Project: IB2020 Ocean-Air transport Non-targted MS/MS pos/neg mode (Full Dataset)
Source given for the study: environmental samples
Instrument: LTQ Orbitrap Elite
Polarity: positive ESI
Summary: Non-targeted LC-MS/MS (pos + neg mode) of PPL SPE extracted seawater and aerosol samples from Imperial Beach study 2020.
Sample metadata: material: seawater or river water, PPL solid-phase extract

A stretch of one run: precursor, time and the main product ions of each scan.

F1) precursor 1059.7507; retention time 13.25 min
INTENSE (33-100%): 1059.7460
FAINT (0-8%): 1025.7367; 547.9346; 334.1807; 427.4131; 310.2767; 675.6113; 614.3912; 788.9141; 78.9200; 841.2551; 631.5478; 145.9887; 995.0600; 132.8946; 119.9063; 95.0854; 355.1125; 355.1467; 496.9204; 89.8808; 249.2658

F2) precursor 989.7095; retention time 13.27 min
INTENSE (33-100%): 989.7038
FAINT (0-8%): 955.6777

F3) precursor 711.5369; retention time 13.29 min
INTENSE (33-100%): 711.5338
FAINT (0-8%): 483.3273; 511.3529

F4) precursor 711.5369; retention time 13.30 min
INTENSE (33-100%): 711.5334
FAINT (0-8%): 511.3568

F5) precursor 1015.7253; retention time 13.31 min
INTENSE (33-100%): 1015.7190
FAINT (0-8%): 981.7191; 982.7183

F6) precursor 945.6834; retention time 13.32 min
INTENSE (33-100%): 945.6785
FAINT (0-8%): 945.8406; 945.9141

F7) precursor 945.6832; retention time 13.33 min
INTENSE (33-100%): 945.6785
FAINT (0-8%): 945.8403; 945.9142

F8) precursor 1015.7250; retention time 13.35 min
INTENSE (33-100%): 1015.7188
FAINT (0-8%): 309.2796; 227.1994; 529.4732; 537.0132; 197.9471; 628.5298; 947.7916; 757.2219; 151.1415; 84.8758; 60.9505; 821.2480; 348.8680; 838.6277; 182.8359; 239.1013; 373.8481; 195.8497; 928.9413

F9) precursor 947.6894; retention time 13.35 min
INTENSE (33-100%): 946.6808; 947.6838
FAINT (0-8%): 946.9199; 946.8417

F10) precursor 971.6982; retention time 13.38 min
INTENSE (33-100%): 971.6936
FAINT (0-8%): 937.6652; 938.6667

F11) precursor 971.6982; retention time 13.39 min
INTENSE (33-100%): 971.6940
FAINT (0-8%): 938.6825; 937.6882

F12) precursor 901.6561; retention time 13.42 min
INTENSE (33-100%): 901.6525
FAINT (0-8%): 127.1175
